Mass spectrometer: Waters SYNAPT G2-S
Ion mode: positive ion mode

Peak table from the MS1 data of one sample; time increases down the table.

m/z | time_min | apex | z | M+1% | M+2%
836.769 | 14.56 | 5.6e2 | - | - | -
822.752 | 14.58 | 8.6e2 | 1 | 48 | -
266.999 | 14.58 | 6.6e2 | - | - | -
691.599 | 14.58 | 4.7e2 | 1 | 31 | -
355.069 | 14.59 | 1.9e3 | - | - | -
665.581 | 14.59 | 1.1e3 | 1 | 50 | -
522.595 | 14.61 | 1.3e3 | - | - | -
836.242 | 14.63 | 1.2e3 | - | - | -
705.128 | 14.63 | 6.0e2 | - | - | -
824.771 | 14.63 | 5.6e2 | - | - | -
552.633 | 14.66 | 9.8e2 | - | - | -
416.034 | 14.66 | 5.1e2 | - | - | -
763.223 | 14.68 | 5.8e2 | - | - | -
523.602 | 14.71 | 4.5e2 | - | - | -
763.215 | 14.86 | 5.6e2 | - | - | -
402.411 | 14.91 | 4.9e2 | - | - | -
194.154 | 14.98 | 4.5e2 | - | - | -
460.474 | 15.30 | 4.5e2 | - | - | -
335.341 | 15.43 | 4.5e2 | - | - | -
836.236 | 15.52 | 1.3e3 | - | - | -
149.025 | 15.52 | 4.4e2 | - | - | -
221.085 | 15.54 | 4.8e2 | - | - | -
538.166 | 15.57 | 7.4e2 | - | - | -
836.240 | 15.59 | 1.3e3 | - | - | -
763.217 | 15.59 | 6.5e2 | - | - | -
516.541 | 15.67 | 6.8e2 | - | - | -
326.377 | 15.77 | 8.4e2 | - | - | -
780.149 | 15.77 | 5.9e2 | - | - | -
488.504 | 15.77 | 4.7e2 | - | - | -
417.034 | 15.79 | 4.6e2 | - | - | -
836.237 | 15.82 | 1.2e3 | - | - | -
258.279 | 15.82 | 5.7e2 | - | - | -
800.252 | 15.82 | 4.4e2 | - | - | -
689.198 | 15.84 | 4.8e2 | - | - | -
343.992 | 15.84 | 4.5e2 | - | - | -
357.012 | 15.84 | 4.5e2 | - | - | -
487.505 | 15.86 | 1.7e3 | - | - | -
282.051 | 15.86 | 5.6e2 | - | - | -
538.162 | 15.90 | 8.3e2 | - | - | -
503.108 | 15.92 | 6.7e2 | - | - | -
707.127 | 15.94 | 5.7e2 | - | - | -
614.179 | 15.95 | 8.5e2 | 1 | 35 | -
837.234 | 15.95 | 5.6e2 | 1 | 53 | -
688.198 | 15.99 | 1.6e3 | - | - | -
423.197 | 16.01 | 8.3e2 | - | - | -
194.154 | 16.01 | 6.3e2 | - | - | -
762.206 | 16.02 | 6.6e2 | - | - | -
266.999 | 16.07 | 4.7e2 | - | - | -
181.170 | 16.11 | 4.5e2 | - | - | -
230.248 | 16.13 | 9.0e2 | - | - | -
836.243 | 16.17 | 1.0e3 | - | - | -
124.087 | 16.17 | 6.6e2 | - | - | -
357.069 | 16.17 | 4.4e2 | - | - | -
763.220 | 16.27 | 4.5e2 | - | - | -
401.216 | 16.29 | 4.8e2 | - | - | -
389.396 | 16.29 | 4.5e2 | - | - | -
707.136 | 16.31 | 7.3e2 | 1 | 40 | -
281.091 | 16.42 | 5.7e2 | - | - | -
343.991 | 16.47 | 4.5e2 | - | - | -
706.131 | 16.49 | 7.4e2 | - | - | -
539.165 | 16.53 | 4.5e2 | - | - | -
212.237 | 16.54 | 5.5e2 | - | - | -
281.090 | 16.56 | 7.4e2 | - | - | -
763.215 | 16.59 | 6.6e2 | - | - | -
570.596 | 16.61 | 7.2e2 | - | - | -
124.087 | 16.63 | 6.9e2 | - | - | -
422.472 | 16.63 | 4.8e2 | - | - | -
530.527 | 16.65 | 5.9e2 | - | - | -
209.154 | 16.65 | 4.9e2 | - | - | -
528.512 | 16.66 | 6.2e2 | - | - | -
522.597 | 16.66 | 4.7e2 | - | - | -
285.334 | 16.69 | 8.8e2 | - | - | -
665.580 | 16.69 | 6.5e2 | - | - | -
188.176 | 16.69 | 6.1e2 | - | - | -
800.251 | 16.69 | 5.6e2 | - | - | -
503.108 | 16.69 | 5.5e2 | 1 | 53 | -
782.155 | 16.69 | 4.4e2 | - | - | -
689.202 | 16.71 | 5.1e2 | - | - | -
708.127 | 16.74 | 5.0e2 | - | - | -
356.070 | 16.76 | 7.3e2 | - | - | -
169.133 | 16.80 | 6.9e2 | - | - | -
279.093 | 16.81 | 7.9e2 | - | - | -
282.052 | 16.81 | 4.7e2 | - | - | -
707.129 | 16.90 | 9.1e2 | - | - | -
269.304 | 16.92 | 6.1e2 | - | - | -
207.032 | 17.01 | 4.8e2 | - | - | -
538.169 | 17.01 | 4.4e2 | - | - | -
835.244 | 17.05 | 1.4e3 | - | - | -
357.065 | 17.05 | 6.5e2 | - | - | -
706.131 | 17.06 | 1.3e3 | - | - | -
689.200 | 17.08 | 4.4e2 | - | - | -
171.149 | 17.10 | 6.4e2 | - | - | -
182.190 | 17.12 | 6.4e2 | - | - | -
516.540 | 17.15 | 7.5e2 | - | - | -
802.247 | 17.18 | 5.0e2 | - | - | -
614.180 | 17.20 | 7.3e2 | 1 | 34 | -
226.180 | 17.23 | 7.1e2 | - | - | -
188.175 | 17.23 | 5.4e2 | - | - | -
800.245 | 17.25 | 1.1e3 | - | - | -
762.208 | 17.25 | 7.6e2 | 1 | 47 | -
460.477 | 17.25 | 5.2e2 | - | - | -
783.145 | 17.26 | 5.0e2 | - | - | -
689.194 | 17.26 | 4.7e2 | 1 | 51 | -
348.325 | 17.26 | 4.6e2 | - | - | -
613.176 | 17.28 | 1.3e3 | - | - | -
279.093 | 17.35 | 8.0e2 | - | - | -
111.091 | 17.35 | 6.1e2 | - | - | -
633.109 | 17.45 | 6.8e2 | - | - | -
241.271 | 17.47 | 9.3e2 | - | - | -
130.159 | 17.50 | 1.0e3 | - | - | -
836.237 | 17.50 | 8.6e2 | - | - | -
665.581 | 17.50 | 5.3e2 | - | - | -
570.599 | 17.50 | 5.1e2 | - | - | -
401.216 | 17.52 | 4.8e2 | - | - | -
803.240 | 17.57 | 4.6e2 | 1 | 53 | -
375.097 | 17.58 | 4.7e2 | - | - | -
356.074 | 17.58 | 4.6e2 | - | - | -
366.409 | 17.58 | 4.4e2 | - | - | -
801.245 | 17.60 | 1.7e3 | - | - | -
111.092 | 17.60 | 6.2e2 | - | - | -
725.228 | 17.62 | 4.6e2 | - | - | -
537.164 | 17.65 | 1.2e3 | - | - | -
803.250 | 17.65 | 4.5e2 | - | - | -
402.097 | 17.65 | 4.4e2 | - | - | -
539.161 | 17.69 | 4.6e2 | - | - | -
114.893 | 17.72 | 6.7e2 | - | - | -
799.246 | 17.74 | 2.3e3 | - | - | -
800.247 | 17.77 | 1.9e3 | - | - | -
613.181 | 17.80 | 1.7e3 | 1 | 43 | -
706.131 | 17.82 | 1.6e3 | - | - | -
632.112 | 17.82 | 9.1e2 | - | - | -
269.303 | 17.82 | 7.2e2 | - | - | -
781.148 | 17.84 | 1.3e3 | - | - | -
160.901 | 17.84 | 1.0e3 | - | - | -
802.243 | 17.84 | 8.0e2 | - | - | -
285.334 | 17.84 | 7.3e2 | - | - | -
488.509 | 17.85 | 5.0e2 | - | - | -
631.114 | 17.87 | 1.5e3 | - | - | -
633.109 | 17.87 | 8.1e2 | - | - | -
178.873 | 17.87 | 6.5e2 | - | - | -
538.162 | 17.89 | 8.6e2 | - | - | -
632.102 | 17.89 | 4.8e2 | - | - | -
631.111 | 17.94 | 1.4e3 | - | - | -
112.896 | 17.94 | 1.1e3 | - | - | -
709.127 | 17.94 | 5.0e2 | 1 | 55 | -
665.579 | 17.97 | 4.8e2 | - | - | -
707.128 | 17.99 | 1.7e3 | - | - | -
139.915 | 17.99 | 7.4e2 | - | - | -
530.529 | 18.01 | 5.2e2 | - | - | -
708.136 | 18.09 | 7.8e2 | - | - | -
802.250 | 18.09 | 6.5e2 | - | - | -
389.397 | 18.10 | 5.8e2 | - | - | -
783.147 | 18.12 | 5.0e2 | - | - | -
708.128 | 18.16 | 9.6e2 | - | - | -
282.051 | 18.16 | 4.7e2 | - | - | -
341.018 | 18.16 | 4.5e2 | - | - | -
709.119 | 18.19 | 4.6e2 | - | - | -
706.132 | 18.22 | 2.2e3 | - | - | -
782.147 | 18.22 | 9.0e2 | - | - | -
269.305 | 18.22 | 6.4e2 | - | - | -
762.218 | 18.36 | 9.3e2 | - | - | -
836.251 | 18.39 | 4.5e2 | - | - | -
781.149 | 18.42 | 1.7e3 | - | - | -
708.130 | 18.46 | 9.0e2 | - | - | -
136.940 | 18.46 | 5.4e2 | - | - | -
538.165 | 18.51 | 6.1e2 | - | - | -
439.172 | 18.57 | 1.2e3 | - | - | -
402.408 | 18.57 | 6.3e2 | - | - | -
294.929 | 18.61 | 5.5e2 | - | - | -
376.932 | 18.61 | 5.2e2 | - | - | -
188.176 | 18.64 | 5.4e2 | - | - | -
114.893 | 18.64 | 4.6e2 | - | - | -
780.151 | 18.66 | 1.9e3 | - | - | -
241.989 | 18.68 | 5.2e2 | - | - | -
779.150 | 18.71 | 2.4e3 | - | - | -
392.905 | 18.71 | 4.8e2 | - | - | -
114.894 | 18.74 | 4.5e2 | - | - | -
708.121 | 18.78 | 5.0e2 | - | - | -
460.482 | 18.80 | 4.5e2 | - | - | -
782.150 | 18.81 | 8.0e2 | - | - | -
159.008 | 18.96 | 2.1e3 | - | - | -
171.149 | 19.00 | 6.6e2 | - | - | -
783.148 | 19.00 | 4.8e2 | 1 | 38 | -
613.173 | 19.08 | 5.6e2 | - | - | -
436.943 | 19.11 | 6.5e2 | - | - | -
570.597 | 19.11 | 5.5e2 | - | - | -
142.035 | 19.13 | 1.1e3 | - | - | -
538.165 | 19.13 | 6.4e2 | - | - | -
762.210 | 19.13 | 4.9e2 | - | - | -
158.013 | 19.18 | 2.4e3 | - | - | -
260.958 | 19.20 | 7.0e2 | - | - | -
422.472 | 19.21 | 4.7e2 | - | - | -
124.025 | 19.26 | 1.7e3 | - | - | -
258.968 | 19.26 | 5.6e2 | - | - | -
452.918 | 19.26 | 4.4e2 | - | - | -
143.031 | 19.28 | 8.3e2 | - | - | -
241.989 | 19.28 | 6.6e2 | - | - | -
414.953 | 19.30 | 1.2e3 | - | - | -
257.968 | 19.30 | 1.1e3 | - | - | -
214.954 | 19.30 | 9.5e2 | - | - | -
125.025 | 19.30 | 4.9e2 | - | - | -
307.052 | 19.38 | 4.8e2 | - | - | -
102.968 | 19.40 | 7.4e2 | - | - | -
242.985 | 19.40 | 5.2e2 | - | - | -
341.018 | 19.41 | 5.5e2 | - | - | -
803.246 | 19.41 | 4.4e2 | - | - | -
436.945 | 19.45 | 7.6e2 | - | - | -
516.541 | 19.48 | 6.2e2 | - | - | -
836.246 | 19.48 | 6.0e2 | - | - | -
707.141 | 19.55 | 5.8e2 | - | - | -
522.598 | 19.60 | 5.2e2 | - | - | -
614.182 | 19.60 | 4.4e2 | - | - | -
232.921 | 19.62 | 4.7e2 | - | - | -
360.959 | 19.65 | 5.5e2 | - | - | -
420.970 | 19.65 | 4.4e2 | - | - | -
338.968 | 19.66 | 1.8e3 | - | - | -
460.478 | 19.70 | 4.7e2 | - | - | -
262.982 | 19.77 | 4.8e2 | - | - | -
688.205 | 19.84 | 5.9e2 | - | - | -
257.963 | 19.85 | 4.8e2 | - | - | -
707.131 | 19.93 | 1.1e3 | - | - | -
802.248 | 19.93 | 7.7e2 | - | - | -
802.257 | 19.97 | 4.6e2 | - | - | -
133.064 | 19.97 | 4.5e2 | - | - | -
762.226 | 20.05 | 5.6e2 | - | - | -
570.597 | 20.05 | 4.4e2 | - | - | -
269.303 | 20.07 | 5.4e2 | - | - | -
204.984 | 20.12 | 4.9e2 | - | - | -
242.985 | 20.14 | 4.5e2 | - | - | -
422.472 | 20.16 | 5.5e2 | - | - | -
780.159 | 20.22 | 5.4e2 | - | - | -
530.529 | 20.25 | 4.7e2 | - | - | -
143.032 | 20.25 | 4.5e2 | - | - | -
836.245 | 20.27 | 5.5e2 | - | - | -
779.160 | 20.29 | 6.4e2 | - | - | -
247.032 | 20.30 | 6.5e2 | - | - | -
204.985 | 20.30 | 4.7e2 | - | - | -
801.256 | 20.36 | 5.7e2 | - | - | -
631.117 | 20.45 | 5.7e2 | - | - | -
530.525 | 20.45 | 5.6e2 | - | - | -
294.931 | 20.54 | 5.1e2 | - | - | -
802.244 | 20.72 | 6.3e2 | - | - | -
762.227 | 20.72 | 5.6e2 | - | - | -
782.149 | 20.72 | 5.6e2 | - | - | -
761.230 | 20.77 | 7.1e2 | - | - | -
257.968 | 20.77 | 7.1e2 | - | - | -
785.232 | 20.79 | 5.4e2 | - | - | -
836.244 | 20.82 | 4.7e2 | - | - | -
247.031 | 20.84 | 5.2e2 | - | - | -
269.303 | 20.86 | 6.3e2 | - | - | -
516.539 | 20.88 | 6.3e2 | - | - | -
708.127 | 20.88 | 4.5e2 | - | - | -
786.236 | 20.89 | 4.4e2 | - | - | -
169.134 | 20.93 | 6.3e2 | - | - | -
763.219 | 20.93 | 4.9e2 | - | - | -
516.545 | 21.01 | 5.3e2 | - | - | -
241.273 | 21.02 | 4.5e2 | - | - | -
801.247 | 21.06 | 1.1e3 | - | - | -
401.217 | 21.13 | 5.0e2 | - | - | -
802.248 | 21.18 | 5.9e2 | - | - | -
423.198 | 21.18 | 4.7e2 | - | - | -
707.141 | 21.20 | 4.5e2 | - | - | -
781.150 | 21.28 | 1.1e3 | - | - | -
114.893 | 21.28 | 4.6e2 | - | - | -
801.237 | 21.34 | 5.2e2 | - | - | -
780.151 | 21.38 | 1.2e3 | - | - | -
257.968 | 21.38 | 4.7e2 | - | - | -
781.160 | 21.43 | 5.2e2 | - | - | -
415.037 | 21.48 | 6.0e2 | - | - | -
802.241 | 21.50 | 6.4e2 | - | - | -
414.956 | 21.60 | 4.8e2 | - | - | -
762.217 | 21.61 | 9.7e2 | - | - | -
836.236 | 21.61 | 7.7e2 | - | - | -
802.250 | 21.61 | 6.2e2 | - | - | -
114.893 | 21.61 | 4.4e2 | - | - | -
133.063 | 21.65 | 4.6e2 | - | - | -
785.232 | 21.68 | 4.9e2 | - | - | -
139.915 | 21.72 | 5.0e2 | - | - | -
169.134 | 21.72 | 4.7e2 | - | - | -
516.546 | 21.73 | 5.2e2 | - | - | -
143.031 | 21.73 | 5.1e2 | - | - | -
836.239 | 21.75 | 7.3e2 | - | - | -
285.335 | 21.75 | 7.1e2 | - | - | -
460.479 | 21.81 | 4.7e2 | - | - | -
279.093 | 21.88 | 8.5e2 | - | - | -
785.237 | 22.02 | 4.7e2 | - | - | -
439.175 | 22.08 | 6.8e2 | - | - | -
834.242 | 22.15 | 2.3e3 | - | - | -
112.896 | 22.29 | 5.2e2 | - | - | -
516.541 | 22.31 | 5.7e2 | - | - | -
708.131 | 22.35 | 5.4e2 | - | - | -
785.232 | 22.37 | 5.6e2 | - | - | -
688.199 | 22.47 | 9.7e2 | 1 | 35 | -
836.239 | 22.49 | 7.7e2 | - | - | -
782.144 | 22.49 | 6.0e2 | - | - | -
114.893 | 22.62 | 5.6e2 | - | - | -
530.527 | 22.65 | 4.6e2 | - | - | -
782.154 | 22.72 | 6.3e2 | - | - | -
537.170 | 22.72 | 5.1e2 | - | - | -
241.272 | 22.79 | 9.1e2 | - | - | -
281.090 | 22.79 | 6.0e2 | - | - | -
613.175 | 22.79 | 5.0e2 | - | - | -
415.036 | 22.83 | 5.2e2 | - | - | -
632.116 | 22.87 | 4.7e2 | - | - | -
763.220 | 22.87 | 4.4e2 | - | - | -
474.466 | 22.89 | 4.6e2 | - | - | -
801.246 | 22.91 | 1.2e3 | - | - | -
142.034 | 22.92 | 4.8e2 | - | - | -
169.133 | 22.92 | 4.8e2 | - | - | -
240.986 | 22.92 | 4.7e2 | - | - | -
363.372 | 22.92 | 4.5e2 | - | - | -
124.087 | 22.94 | 6.5e2 | - | - | -
538.162 | 22.96 | 6.4e2 | - | - | -
802.246 | 22.96 | 6.2e2 | 1 | 75 | -
782.151 | 22.97 | 5.8e2 | - | - | -
799.248 | 23.03 | 2.0e3 | - | - | -
781.149 | 23.03 | 1.1e3 | - | - | -
528.513 | 23.03 | 5.5e2 | 1 | 35 | -
782.140 | 23.04 | 5.1e2 | - | - | -
389.397 | 23.04 | 4.9e2 | - | - | -
835.237 | 23.09 | 1.5e3 | - | - | -
230.248 | 23.09 | 6.5e2 | - | - | -
836.238 | 23.16 | 7.8e2 | - | - | -
488.510 | 23.16 | 4.5e2 | - | - | -
285.333 | 23.19 | 4.8e2 | - | - | -
522.598 | 23.29 | 4.8e2 | 1 | 44 | -
706.138 | 23.31 | 8.0e2 | - | - | -
281.090 | 23.33 | 5.3e2 | - | - | -
801.256 | 23.53 | 4.5e2 | - | - | -
516.541 | 23.78 | 6.6e2 | - | - | -
688.202 | 23.81 | 8.5e2 | - | - | -
530.524 | 23.92 | 4.5e2 | - | - | -
538.163 | 23.95 | 6.1e2 | - | - | -
528.512 | 23.98 | 4.7e2 | - | - | -
688.198 | 24.01 | 7.4e2 | 1 | 16 | -
802.247 | 24.01 | 5.8e2 | - | - | -
341.018 | 24.07 | 5.9e2 | - | - | -
781.148 | 24.10 | 1.1e3 | 1 | 52 | -
439.172 | 24.10 | 7.7e2 | - | - | -
460.478 | 24.19 | 5.0e2 | - | - | -
782.147 | 24.32 | 5.8e2 | - | - | -
802.251 | 24.75 | 4.8e2 | - | - | -
835.249 | 24.77 | 6.4e2 | 1 | 57 | -
241.274 | 24.84 | 6.1e2 | - | - | -
488.511 | 24.87 | 5.1e2 | - | - | -
401.216 | 24.94 | 5.0e2 | - | - | -
